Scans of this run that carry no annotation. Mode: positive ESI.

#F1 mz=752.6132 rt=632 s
171.0095 ... 3, 184.0725 ... 9, 189.0139 ... 5, 227.0357 ... 5, 229.1552 ... 5, 301.1407 ... 14, 303.1589 ... 7, 313.2772 ... 5, 337.1073 ... 6, 362.3409 ... 15, 413.2651 ... 100, 414.2693 ... 28, 415.2753 ... 5, 441.3033 ... 5, 651.4359 ... 5, 723.4728 ... 4, 749.4980 ... 6, 750.5187 ... 4, 750.6173 ... 5

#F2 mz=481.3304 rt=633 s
141.0969 ... 4, 143.0496 ... 4, 171.0434 ... 4, 187.0712 ... 2, 189.0560 ... 3, 201.0569 ... 3, 228.2332 ... 3, 242.2855 ... 4, 256.2637 ... 8, 257.2652 ... 3, 441.2971 ... 100, 442.3018 ... 23, 442.3784 ... 3, 443.3027 ... 4, 479.3548 ... 4, 481.3281 ... 15

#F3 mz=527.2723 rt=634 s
289.1729 ... 3, 449.3428 ... 5, 451.2246 ... 3, 507.2941 ... 3, 524.5980 ... 3, 525.3840 ... 6, 527.2726 ... 100

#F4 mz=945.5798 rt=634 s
149.1300 ... 6, 213.1251 ... 5, 331.2150 ... 4, 441.2978 ... 100, 442.3023 ... 32, 443.3061 ... 9, 523.3762 ... 4, 524.3930 ... 5, 525.3937 ... 10, 526.3893 ... 4, 527.2712 ... 93, 528.2772 ... 45, 529.2617 ... 6, 575.3780 ... 4, 679.4537 ... 4, 781.5710 ... 8, 941.5551 ... 7, 943.5916 ... 9, 945.5721 ... 7

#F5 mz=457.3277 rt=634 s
133.1002 ... 6, 257.2246 ... 6, 413.2664 ... 12, 414.2698 ... 15, 415.2787 ... 6, 455.3106 ... 50, 457.3294 ... 100

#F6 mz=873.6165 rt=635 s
115.0755 ... 9, 294.2186 ... 11, 305.1782 ... 8, 315.1574 ... 12, 329.1665 ... 9, 375.2365 ... 8, 440.3737 ... 8, 441.2961 ... 100, 442.3022 ... 42, 442.3908 ... 10, 443.2983 ... 10, 453.3057 ... 8, 453.3300 ... 21, 454.3033 ... 8, 455.3130 ... 95, 456.3148 ... 25, 457.2714 ... 11, 457.3268 ... 53, 458.3314 ... 12, 593.2875 ... 15, 869.5898 ... 7, 871.5691 ... 9

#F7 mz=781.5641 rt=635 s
101.0586 ... 5, 104.1115 ... 3, 125.0011 ... 8, 166.1302 ... 4, 173.1327 ... 4, 184.0731 ... 100, 185.0762 ... 14, 210.1370 ... 5, 267.2723 ... 3, 291.2138 ... 3, 313.2003 ... 3, 313.2735 ... 7, 331.1964 ... 3, 342.3137 ... 6, 365.1382 ... 4, 365.1872 ... 3, 365.3099 ... 5, 441.2934 ... 14, 613.4178 ... 4, 777.4807 ... 5, 779.5056 ... 8, 781.5693 ... 29

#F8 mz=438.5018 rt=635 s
119.0838 ... 5, 165.0929 ... 5, 179.1073 ... 8, 315.1545 ... 6, 399.3255 ... 5, 436.3463 ... 6, 438.5015 ... 100

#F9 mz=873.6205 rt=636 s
315.1558 ... 9, 329.1744 ... 6, 375.2381 ... 8, 413.2623 ... 13, 441.2977 ... 100, 441.3825 ... 7, 442.2982 ... 24, 443.3114 ... 6, 453.2955 ... 17, 453.3383 ... 12, 454.3078 ... 6, 454.3405 ... 9, 455.3140 ... 97, 456.3159 ... 38, 456.3631 ... 9, 457.2852 ... 11, 457.3277 ... 16, 458.3258 ... 6, 530.3016 ... 6, 533.2479 ... 7, 679.4564 ... 6, 871.5658 ... 10

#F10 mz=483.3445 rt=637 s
228.2340 ... 3, 254.0982 ... 4, 256.2611 ... 4, 414.2653 ... 3, 441.2979 ... 67, 442.2994 ... 20, 443.2987 ... 4, 480.5128 ... 14, 481.3382 ... 3, 481.5171 ... 11, 483.3442 ... 100

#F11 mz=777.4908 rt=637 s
184.0731 ... 100, 195.0643 ... 7, 205.0870 ... 14, 301.1366 ... 7, 313.2724 ... 9, 335.8808 ... 6, 341.3045 ... 6, 388.3532 ... 8, 413.2657 ... 24, 414.2682 ... 12, 441.3008 ... 6, 497.3209 ... 7, 523.2582 ... 6, 579.5329 ... 5, 580.5295 ... 5, 677.3926 ... 6, 679.4201 ... 5, 719.4446 ... 5, 773.4811 ... 5, 774.5033 ... 9, 775.5004 ... 9, 777.4887 ... 15

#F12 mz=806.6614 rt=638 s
171.0061 ... 4, 184.0747 ... 14, 185.0770 ... 3, 313.2671 ... 4, 315.1599 ... 5, 374.2347 ... 3, 388.3534 ... 56, 389.3561 ... 15, 390.3549 ... 5, 413.2650 ... 12, 414.2664 ... 5, 415.3136 ... 3, 438.5047 ... 3, 441.2985 ... 100, 442.3005 ... 42, 443.3025 ... 5, 445.2937 ... 3, 621.4115 ... 3, 802.5317 ... 3, 804.5105 ... 4, 804.5535 ... 3, 804.6280 ... 3

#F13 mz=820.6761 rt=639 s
95.0846 ... 6, 184.0723 ... 4, 315.1580 ... 4, 388.3541 ... 24, 389.3567 ... 9, 401.3238 ... 3, 414.2668 ... 3, 441.3043 ... 5, 453.3014 ... 4, 455.2616 ... 3, 455.3105 ... 100, 456.3176 ... 42, 457.3199 ... 8, 505.3337 ... 7, 817.5179 ... 3, 817.6241 ... 5, 818.5182 ... 3, 818.6125 ... 4

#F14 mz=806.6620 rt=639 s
146.9796 ... 4, 155.0846 ... 4, 157.1186 ... 4, 184.0733 ... 20, 185.0749 ... 4, 233.1746 ... 5, 315.1524 ... 4, 388.3535 ... 35, 389.3561 ... 12, 413.2631 ... 11, 438.4986 ... 4, 439.5138 ... 3, 441.2982 ... 100, 442.3025 ... 38, 442.3598 ... 5, 443.3051 ... 8, 505.3362 ... 4, 666.4453 ... 4, 709.4575 ... 4, 803.5288 ... 4, 804.5129 ... 5, 804.6343 ... 5

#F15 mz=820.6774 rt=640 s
105.0723 ... 10, 184.0719 ... 9, 317.1645 ... 9, 388.3562 ... 22, 389.2582 ... 5, 389.3549 ... 9, 401.3419 ... 10, 415.2723 ... 6, 441.2976 ... 17, 455.3120 ... 100, 456.3169 ... 52, 457.3165 ... 10, 817.5099 ... 7, 818.5795 ... 9

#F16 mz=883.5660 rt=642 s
137.0972 ... 6, 259.1658 ... 5, 315.1522 ... 6, 353.2568 ... 4, 365.2189 ... 4, 449.3415 ... 7, 455.3124 ... 100, 456.3193 ... 13, 467.3474 ... 5, 494.5616 ... 5, 496.3322 ... 4, 531.2360 ... 5, 549.2441 ... 5, 559.2283 ... 9, 591.2576 ... 17, 599.3898 ... 4, 608.2742 ... 5, 609.2699 ... 5, 665.4504 ... 4, 713.4270 ... 5, 879.5458 ... 9, 881.5588 ... 10

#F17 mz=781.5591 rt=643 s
123.0822 ... 4, 161.1125 ... 4, 184.0735 ... 100, 185.0755 ... 4, 455.3130 ... 6, 665.4390 ... 4, 681.4285 ... 5, 778.4811 ... 4, 779.5004 ... 6, 781.5610 ... 22

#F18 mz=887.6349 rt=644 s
231.0971 ... 1, 243.1381 ... 2, 315.1509 ... 4, 441.2950 ... 1, 455.3135 ... 100, 456.3167 ... 31, 457.3188 ... 4, 458.3272 ... 2, 531.2364 ... 3, 548.2352 ... 2, 549.2549 ... 3, 549.3489 ... 2, 550.2578 ... 2, 559.2311 ... 3, 563.3856 ... 2, 590.2407 ... 2, 591.2593 ... 14, 592.2718 ... 3, 593.2590 ... 1, 608.2668 ... 3, 609.2664 ... 5, 610.2740 ... 2

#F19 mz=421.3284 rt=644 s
121.0300 ... 3, 149.0233 ... 100, 150.0277 ... 12, 151.0245 ... 3, 167.0362 ... 7, 275.1690 ... 7, 281.1700 ... 7, 282.1756 ... 6, 293.1772 ... 4, 419.2035 ... 3, 419.3476 ... 11, 421.3274 ... 20

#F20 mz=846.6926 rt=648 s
122.1088 ... 3, 183.0610 ... 2, 189.0141 ... 2, 231.1606 ... 3, 233.1766 ... 3, 237.1621 ... 5, 301.1362 ... 2, 413.2639 ... 15, 414.2691 ... 4, 414.3698 ... 100, 415.2771 ... 2, 415.3744 ... 38, 416.3761 ... 6, 417.3815 ... 3, 429.3332 ... 2, 455.3138 ... 73, 456.3156 ... 29, 456.3878 ... 2, 457.3167 ... 6, 457.3932 ... 2, 523.3372 ... 2, 843.5117 ... 3

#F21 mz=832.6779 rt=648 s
147.1166 ... 3, 197.0757 ... 4, 266.1769 ... 3, 288.1355 ... 3, 296.2350 ... 4, 301.1373 ... 4, 413.2643 ... 6, 414.2671 ... 5, 414.3702 ... 100, 415.3739 ... 34, 416.3708 ... 9, 438.5053 ... 10, 439.5150 ... 5, 441.2965 ... 73, 442.3041 ... 14, 443.3087 ... 5, 455.3159 ... 5, 467.3537 ... 3, 621.4166 ... 4, 828.6245 ... 7, 830.5393 ... 5, 830.5721 ... 6

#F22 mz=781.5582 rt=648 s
101.0613 ... 7, 117.0948 ... 6, 130.1607 ... 6, 155.1083 ... 7, 171.0023 ... 9, 184.0737 ... 94, 185.0767 ... 17, 205.0793 ... 6, 231.1334 ... 8, 244.1737 ... 6, 311.2523 ... 9, 365.1316 ... 8, 388.3664 ... 7, 392.3879 ... 100, 393.3921 ... 21, 414.3726 ... 8, 441.3015 ... 7, 442.3029 ... 6, 621.4152 ... 8, 777.4814 ... 8, 779.5086 ... 16, 781.5491 ... 22

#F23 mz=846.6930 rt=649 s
117.0953 ... 9, 119.0832 ... 6, 199.1078 ... 6, 315.1632 ... 4, 413.2654 ... 23, 414.2721 ... 6, 414.3694 ... 100, 415.3735 ... 40, 416.3708 ... 9, 427.2861 ... 8, 431.3470 ... 6, 455.3116 ... 87, 456.0770 ... 4, 456.3154 ... 26, 457.3284 ... 10, 457.3636 ... 6, 496.3279 ... 4, 563.3729 ... 5, 825.5348 ... 4, 843.5229 ... 8

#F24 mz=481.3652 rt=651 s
227.1405 ... 14, 254.0948 ... 7, 441.2975 ... 100, 442.2984 ... 30, 479.3536 ... 9, 481.3682 ... 68

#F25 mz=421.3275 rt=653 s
149.0238 ... 100, 150.0271 ... 12, 265.1440 ... 3, 281.1715 ... 5, 377.2123 ... 3, 419.3500 ... 7, 421.3308 ... 12

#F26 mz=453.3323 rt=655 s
188.1693 ... 32, 225.1210 ... 70, 243.1349 ... 48, 345.2190 ... 100, 413.2573 ... 52, 453.3275 ... 67

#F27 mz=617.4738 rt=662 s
105.0669 ... 6, 124.0845 ... 5, 127.0900 ... 13, 141.0159 ... 34, 142.0192 ... 8, 159.0850 ... 6, 173.0771 ... 5, 240.0832 ... 6, 261.2200 ... 10, 262.2301 ... 5, 280.2319 ... 8, 285.2181 ... 5, 379.2460 ... 44, 380.2529 ... 11, 540.0124 ... 8, 615.4487 ... 9, 617.4740 ... 100

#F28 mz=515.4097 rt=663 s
193.1207 ... 89, 194.1236 ... 7, 237.1107 ... 65, 238.1141 ... 7, 239.1142 ... 1, 471.4148 ... 2, 515.4088 ... 100

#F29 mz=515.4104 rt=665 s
193.1211 ... 80, 194.1237 ... 7, 237.1110 ... 60, 238.1141 ... 6, 239.1155 ... 1, 471.4167 ... 2, 515.4097 ... 100

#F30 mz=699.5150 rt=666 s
162.1129 ... 3, 172.0958 ... 6, 219.0966 ... 4, 232.1071 ... 6, 233.1136 ... 4, 236.1460 ... 3, 254.1000 ... 7, 359.2185 ... 100, 359.3071 ... 3, 360.2229 ... 26, 361.2293 ... 6, 377.2330 ... 5, 430.3525 ... 5, 432.3567 ... 3, 462.3807 ... 16, 463.3821 ... 4, 469.3223 ... 2, 563.3743 ... 2, 599.4057 ... 3, 696.5818 ... 2, 697.4608 ... 5, 699.5131 ... 52

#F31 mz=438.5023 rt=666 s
331.1743 ... 5, 438.5035 ... 100

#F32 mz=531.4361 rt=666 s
207.0980 ... 7, 455.3188 ... 8, 528.4050 ... 5, 529.4134 ... 9, 531.4378 ... 100

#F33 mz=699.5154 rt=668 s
157.1005 ... 2, 162.1115 ... 3, 172.0967 ... 7, 188.1523 ... 3, 191.0674 ... 3, 219.0947 ... 2, 221.1151 ... 2, 233.1135 ... 4, 236.1481 ... 4, 254.1028 ... 6, 359.1056 ... 2, 359.2194 ... 100, 360.2229 ... 29, 360.3114 ... 2, 361.2229 ... 6, 377.2292 ... 8, 430.3495 ... 8, 462.3772 ... 12, 463.3810 ... 3, 696.5845 ... 3, 697.4646 ... 6, 699.5157 ... 47

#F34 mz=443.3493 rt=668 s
165.0532 ... 13, 383.3269 ... 5, 384.3348 ... 6, 405.3100 ... 10, 406.3185 ... 7, 423.3351 ... 9, 440.5095 ... 6, 441.1892 ... 6, 441.2981 ... 38, 443.3479 ... 100

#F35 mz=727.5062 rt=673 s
219.0999 ... 2, 233.1139 ... 3, 243.1360 ... 2, 307.2163 ... 2, 313.1973 ... 2, 347.2396 ... 2, 359.2070 ... 2, 387.2138 ... 11, 388.2177 ... 4, 389.2211 ... 2, 406.2397 ... 2, 433.2794 ... 2, 685.4350 ... 100, 686.4366 ... 50, 687.4430 ... 13, 688.4448 ... 2, 703.4374 ... 2, 723.4686 ... 2, 724.6053 ... 4, 725.4892 ... 3, 727.5109 ... 11

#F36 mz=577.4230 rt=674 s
119.0855 ... 9, 133.1003 ... 8, 282.3182 ... 5, 441.3048 ... 7, 575.4105 ... 10, 577.4236 ... 100

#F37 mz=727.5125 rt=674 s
115.0754 ... 3, 219.0992 ... 4, 233.1107 ... 4, 360.2183 ... 2, 361.2352 ... 2, 387.2141 ... 4, 388.2198 ... 3, 389.2340 ... 1, 405.2210 ... 4, 557.3511 ... 2, 685.4354 ... 100, 686.4406 ... 33, 687.4399 ... 11, 688.4379 ... 3, 723.4849 ... 2, 724.4269 ... 1, 724.4786 ... 4, 724.6095 ... 2, 725.4266 ... 2, 725.4957 ... 2, 725.5992 ... 2, 727.5018 ... 11

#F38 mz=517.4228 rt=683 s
150.1296 ... 7, 151.1053 ... 6, 193.1206 ... 30, 194.1201 ... 7, 237.1111 ... 18, 515.3549 ... 4, 515.4047 ... 39, 517.4206 ... 100

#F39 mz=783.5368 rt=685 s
147.1003 ... 8, 184.0771 ... 11, 190.1113 ... 5, 236.1511 ... 9, 337.0994 ... 7, 390.3657 ... 25, 392.3834 ... 9, 394.4031 ... 100, 395.4050 ... 8, 416.3858 ... 53, 417.3905 ... 25, 418.3923 ... 7, 433.3219 ... 7, 470.3134 ... 6, 498.3222 ... 7, 511.3316 ... 6, 655.4250 ... 5, 681.4363 ... 6, 765.5281 ... 10, 781.5256 ... 16, 781.6395 ... 6, 783.5405 ... 11

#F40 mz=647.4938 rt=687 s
161.1311 ... 3, 172.0973 ... 67, 173.1014 ... 4, 186.1103 ... 6, 194.0791 ... 4, 254.1003 ... 100, 255.1002 ... 14, 256.1036 ... 6, 416.3849 ... 7, 645.5012 ... 4

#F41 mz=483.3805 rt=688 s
205.0838 ... 100, 206.0876 ... 13, 207.0882 ... 2, 227.1398 ... 2, 416.3903 ... 7, 417.4014 ... 2, 480.5494 ... 2, 481.3594 ... 2, 481.5580 ... 2, 483.3808 ... 90

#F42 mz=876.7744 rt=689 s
161.1156 ... 3, 205.0843 ... 100, 206.0874 ... 16, 416.3840 ... 14, 417.3928 ... 3, 436.2960 ... 3, 483.3816 ... 94, 484.3852 ... 36, 485.3845 ... 5, 533.2500 ... 3, 593.2686 ... 8, 594.2811 ... 9, 595.2657 ... 4, 665.4379 ... 3, 872.5816 ... 7, 872.6992 ... 3, 873.5822 ... 11, 874.5781 ... 4

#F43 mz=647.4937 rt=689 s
172.0969 ... 61, 173.1001 ... 9, 254.0991 ... 100, 255.1004 ... 7, 256.1079 ... 4, 416.3866 ... 7, 417.3853 ... 5, 645.4598 ... 5, 645.4974 ... 4

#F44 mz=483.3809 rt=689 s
109.1029 ... 1, 172.1010 ... 2, 205.0836 ... 100, 206.0859 ... 12, 207.0897 ... 2, 254.0974 ... 2, 255.0986 ... 1, 416.3837 ... 3, 480.5137 ... 1, 480.5465 ... 1, 481.3795 ... 1, 483.3802 ... 81

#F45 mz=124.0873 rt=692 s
107.0675 ... 5, 124.0881 ... 100

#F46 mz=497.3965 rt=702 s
109.1011 ... 5, 172.1018 ... 8, 219.0997 ... 65, 220.1006 ... 13, 242.2880 ... 6, 254.0976 ... 6, 268.1180 ... 12, 270.3180 ... 5, 494.5645 ... 68, 495.5693 ... 71, 497.3952 ... 100

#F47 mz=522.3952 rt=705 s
136.0721 ... 3, 137.0811 ... 7, 150.0890 ... 13, 152.0705 ... 4, 152.1411 ... 79, 153.1446 ... 5, 156.1387 ... 7, 170.1542 ... 4, 178.1188 ... 4, 179.1334 ... 4, 180.1351 ... 54, 181.1423 ... 10, 194.1149 ... 8, 196.1332 ... 8, 199.1501 ... 4, 211.1146 ... 5, 243.0912 ... 12, 244.0969 ... 100, 245.0992 ... 12, 246.0930 ... 5, 350.2623 ... 3, 522.3959 ... 75

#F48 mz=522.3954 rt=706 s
95.0366 ... 5, 137.0801 ... 8, 150.0908 ... 8, 152.0665 ... 8, 152.1417 ... 100, 153.1441 ... 6, 156.1392 ... 7, 170.1472 ... 3, 179.1321 ... 4, 180.1365 ... 37, 181.1387 ... 9, 194.1127 ... 5, 196.1306 ... 10, 199.1000 ... 3, 211.1251 ... 5, 243.0887 ... 15, 244.0534 ... 3, 244.0983 ... 71, 245.0989 ... 14, 330.8613 ... 3, 520.4385 ... 3, 522.3946 ... 59

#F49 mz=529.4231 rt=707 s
254.2846 ... 3, 526.3486 ... 3, 529.4206 ... 100

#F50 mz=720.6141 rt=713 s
155.1154 ... 3, 162.1150 ... 5, 455.3439 ... 4, 464.3732 ... 5, 482.3842 ... 83, 483.3887 ... 25, 483.5081 ... 4, 483.8978 ... 3, 484.3979 ... 5, 549.3666 ... 3, 607.3995 ... 3, 635.5221 ... 5, 648.4171 ... 3, 679.4611 ... 5, 717.4507 ... 3, 717.5476 ... 5, 718.4995 ... 5, 720.6143 ... 100

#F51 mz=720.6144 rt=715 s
162.1102 ... 11, 447.2943 ... 5, 449.2935 ... 4, 482.3832 ... 100, 483.3864 ... 45, 484.3968 ... 5, 583.3925 ... 4, 635.5273 ... 6, 717.4597 ... 5, 720.6119 ... 92

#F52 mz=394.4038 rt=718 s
130.1608 ... 10, 149.0268 ... 4, 198.1841 ... 7, 240.2367 ... 4, 394.4040 ... 100

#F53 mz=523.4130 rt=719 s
244.0990 ... 4, 245.1146 ... 100, 246.1174 ... 11, 270.3154 ... 3, 521.5828 ... 3, 523.4107 ... 91

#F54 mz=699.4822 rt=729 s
237.1649 ... 4, 462.3817 ... 5, 527.4101 ... 5, 613.4434 ... 17, 614.4565 ... 15, 697.4993 ... 5, 697.6224 ... 4, 699.4834 ... 100

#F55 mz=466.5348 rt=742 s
242.2856 ... 4, 466.5347 ... 100

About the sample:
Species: Cyanobacteria
Instrument: maXis
Title: Cyanobacteria Plate 32 33 34
MassIVE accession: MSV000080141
